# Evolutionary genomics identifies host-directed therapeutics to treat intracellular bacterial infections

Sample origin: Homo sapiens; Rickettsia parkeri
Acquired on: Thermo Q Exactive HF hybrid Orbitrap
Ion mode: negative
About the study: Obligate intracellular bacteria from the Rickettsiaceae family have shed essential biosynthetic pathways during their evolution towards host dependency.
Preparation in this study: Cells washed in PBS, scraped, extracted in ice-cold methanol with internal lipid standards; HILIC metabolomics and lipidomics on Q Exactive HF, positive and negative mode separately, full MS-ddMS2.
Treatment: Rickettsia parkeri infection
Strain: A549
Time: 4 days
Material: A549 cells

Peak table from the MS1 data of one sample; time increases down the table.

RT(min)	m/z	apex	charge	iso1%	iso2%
3.24	432.3154	2.1e5	-	-	-
3.25	610.4095	4.6e5	1	37	-
3.25	636.4255	3.5e5	1	42	-
3.25	596.3940	3.3e5	1	39	-
3.25	622.4098	2.5e5	1	39	-
3.26	606.3785	6.9e5	1	33	-
3.26	604.3648	1.9e5	-	-	-
3.26	373.2960	2.8e5	-	-	-
3.27	970.1375	3.6e5	-	-	-
3.27	684.2936	3.6e5	1	28	-
3.28	524.1525	2.5e5	-	-	-
3.29	666.2527	2.6e5	-	-	-
3.30	381.2290	4.6e5	1	25	-
3.30	441.2506	4.3e5	1	27	-
3.30	427.2341	3.5e5	-	-	-
3.31	467.3377	8.3e5	1	25	-
3.31	453.3225	4.1e5	1	22	-
3.31	443.2938	3.3e5	-	-	-
3.31	901.5481	5.6e5	1	44	15
3.31	345.2799	4.4e5	1	27	-
3.31	662.4417	2.0e5	-	-	-
3.32	355.3218	4.8e5	1	21	-
3.32	422.3640	2.4e5	-	-	-
3.33	383.2957	1.7e6	1	26	-
3.33	899.5049	3.4e5	-	-	-
3.33	399.3113	1.9e5	-	-	-
3.34	369.3009	3.3e5	1	26	-
3.34	498.3629	3.0e5	1	38	-
3.34	734.2904	2.8e5	-	-	-
3.34	746.2466	2.3e5	-	-	-
3.35	445.2602	2.0e5	-	-	-
3.36	469.2659	2.1e5	-	-	-
3.36	381.3375	4.6e5	1	24	-
3.37	763.4570	2.8e5	1	57	-
3.38	900.5112	1.8e5	-	-	-
3.38	534.3568	1.2e6	1	30	-
3.38	984.1527	5.3e5	1	34	-
3.38	415.2834	5.0e5	1	45	14
3.38	665.5578	4.7e5	1	41	16
3.38	674.4969	2.4e5	-	-	-
3.38	401.2673	2.2e5	-	-	-
3.38	483.2711	1.8e5	-	-	-
3.39	429.3371	4.8e5	1	29	-
3.39	901.5483	4.0e5	1	50	-
3.39	509.3307	2.7e5	-	-	-
3.39	283.2569	2.2e5	-	-	-
3.40	590.2399	4.2e5	1	29	-
3.40	662.4413	1.8e5	-	-	-
3.41	594.4149	7.0e5	1	23	-
3.41	580.3991	4.0e5	1	43	-
3.41	562.3523	3.3e5	1	38	-
3.41	479.3743	2.5e5	-	-	-
3.42	423.3845	4.6e5	1	35	-
3.44	321.2798	1.2e6	1	22	-
3.44	560.3724	5.0e5	1	31	-
3.44	460.3468	4.3e5	1	34	-
3.44	778.5615	4.0e5	1	38	17
3.44	764.5459	2.3e5	1	52	-
3.44	701.2537	2.2e5	-	-	-
3.44	951.5458	2.1e5	1	54	-
3.45	806.5568	4.6e5	1	46	-
3.45	768.4842	2.6e5	1	57	-
3.45	792.5407	2.5e5	1	48	-
3.45	559.3477	2.2e5	1	42	-
3.45	596.4305	4.3e5	-	-	-
3.45	443.3379	3.4e5	-	-	-
3.46	680.2681	4.1e5	1	28	-
3.46	582.4158	3.4e5	1	37	-
3.46	743.2638	3.2e5	-	-	-
3.47	403.3062	1.2e6	-	-	-
3.48	477.3585	1.7e6	1	30	-
3.48	674.4970	6.1e5	1	34	-
3.48	490.3568	4.1e5	-	-	-
3.48	641.5733	1.3e6	1	36	-
3.48	393.2768	9.8e5	1	26	-
3.48	528.3908	8.5e5	1	45	-
3.48	901.5462	8.0e5	-	-	-
3.48	701.6102	7.6e5	-	-	-
3.48	717.2484	5.0e5	-	-	-
3.48	313.0784	4.9e5	-	-	-
3.48	651.5217	3.8e5	-	-	-
3.48	400.3066	3.6e5	-	-	-
3.48	267.2330	3.0e5	-	-	-
3.48	630.3699	2.9e5	-	-	-
3.48	244.0646	2.5e5	-	-	-
3.48	672.4166	2.4e5	-	-	-
3.48	812.5097	2.1e5	-	-	-
3.49	508.3495	1.8e6	1	33	-
3.49	490.3211	1.7e6	1	21	-
3.49	589.5181	1.4e6	1	35	-
3.49	729.6261	1.3e6	1	61	26
3.49	311.1685	1.2e6	-	-	-
3.49	671.5213	9.9e5	1	55	-
3.49	586.3275	8.2e5	1	41	-
3.49	481.3313	7.7e5	-	-	-
3.49	560.3335	6.4e5	-	-	-
3.49	899.5318	5.7e5	1	58	-
3.49	441.2533	5.0e5	-	-	-
3.49	525.4164	4.3e5	-	-	-
3.49	463.3438	4.3e5	-	-	-
3.49	582.4023	4.2e5	-	-	-
3.49	512.2447	4.0e5	-	-	-
3.49	242.1760	3.7e5	-	-	-
3.49	310.2025	3.7e5	-	-	-
3.49	770.4992	3.5e5	-	-	-
3.49	297.1527	3.4e5	-	-	-
3.49	657.5062	3.3e5	-	-	-
3.49	656.3531	2.8e5	-	-	-
3.49	671.4676	2.8e5	-	-	-
3.49	577.3243	2.7e5	-	-	-
3.50	447.2705	1.7e6	1	26	-
3.50	351.2516	1.5e6	1	23	-
3.50	359.2957	1.4e6	1	34	-
3.50	379.2522	1.1e6	1	31	-
3.50	687.5796	9.4e5	-	-	-
3.50	433.2548	8.6e5	-	-	-
3.50	688.5819	7.8e5	-	-	-
3.50	358.1511	7.5e5	-	-	-
3.50	383.1897	7.4e5	-	-	-
3.50	776.5093	7.3e5	-	-	-
3.50	433.3352	6.7e5	-	-	-
3.50	221.1542	5.8e5	-	-	-
3.50	561.3036	5.4e5	-	-	-
3.50	529.2736	5.2e5	-	-	-
3.50	826.5258	5.0e5	-	-	-
3.50	676.3932	4.9e5	-	-	-
3.50	309.1730	4.7e5	-	-	-
3.50	352.2129	4.6e5	-	-	-
3.50	544.2802	4.2e5	-	-	-
3.50	298.1297	4.2e5	-	-	-
3.50	576.4642	3.7e5	-	-	-
3.50	445.3536	3.7e5	-	-	-
3.50	437.2907	3.5e5	-	-	-
3.50	338.1978	3.3e5	-	-	-
3.50	241.2170	3.1e5	-	-	-
3.50	287.9942	2.8e5	-	-	-
3.50	835.5163	2.8e5	-	-	-
3.50	753.5244	2.7e5	-	-	-
3.50	326.1877	2.4e5	-	-	-
3.50	645.4509	2.3e5	-	-	-
3.50	329.2698	9.6e5	-	-	-
3.50	450.3146	7.1e5	-	-	-
3.50	236.1050	6.4e5	-	-	-
3.50	998.1688	6.2e5	-	-	-
3.50	344.1352	5.1e5	-	-	-
3.50	301.7877	4.8e5	-	-	-
3.50	472.2402	4.2e5	-	-	-
3.50	292.1916	3.5e5	-	-	-
3.50	284.6048	2.5e5	-	-	-
3.50	353.2002	2.3e5	-	-	-
3.51	441.3373	1.2e6	1	29	-
3.51	774.2780	4.7e5	-	-	-
3.51	439.2838	4.0e5	-	-	-
3.51	369.3374	3.8e5	-	-	-
3.51	839.4884	3.7e5	-	-	-
3.51	933.5381	3.6e5	-	-	-
3.51	383.3166	3.2e5	-	-	-
3.51	515.2579	2.5e5	-	-	-
3.51	786.4948	2.0e5	-	-	-
3.51	419.2397	1.9e5	-	-	-
3.52	840.4922	3.2e5	-	-	-
3.52	379.3218	2.9e5	-	-	-
3.53	903.5615	1.3e6	1	48	-
3.53	494.3617	2.6e5	-	-	-
3.53	436.3797	1.8e5	-	-	-
3.54	518.3619	4.6e5	-	-	-
3.54	476.3416	3.2e5	-	-	-
3.54	490.3574	2.3e5	-	-	-
3.55	540.3179	3.8e5	-	-	-
3.55	802.5253	4.0e5	1	46	-
3.55	935.5510	2.4e5	-	-	-
3.57	641.5554	5.1e5	1	52	14
3.57	405.2677	3.4e5	1	33	-
3.57	473.2855	2.5e5	1	35	-
3.57	661.4403	2.5e5	-	-	-
3.58	789.4728	1.7e6	1	48	19
3.58	790.5622	3.0e5	1	52	-
3.58	494.3310	2.8e5	1	33	-
3.58	762.5098	2.3e5	1	53	-
3.58	459.2706	1.8e5	-	-	-
3.58	755.6424	1.8e5	1	46	-
3.58	776.5468	1.8e5	1	54	-
3.58	803.4754	2.3e5	-	-	-
3.58	301.7876	2.1e5	-	-	-
3.59	715.4556	5.0e5	1	51	-
3.59	469.3535	2.4e5	-	-	-
3.60	347.2955	3.1e5	-	-	-
3.61	792.5772	9.3e5	1	44	13
3.61	778.5612	6.2e5	1	45	-
3.61	904.5638	3.5e5	1	50	-
3.61	842.5935	2.7e5	1	47	-
3.61	847.4761	2.1e5	-	-	-
3.62	901.5468	9.9e5	1	55	-
3.63	815.4886	1.4e6	1	56	18
3.63	1326.7530	4.2e5	1	57	-
3.63	463.2652	5.6e5	2	46	-
3.64	927.5379	1.6e6	1	52	-
3.64	757.2799	7.0e5	-	-	-
3.64	923.4629	1.9e5	1	72	-
3.65	691.4561	1.3e6	1	45	-
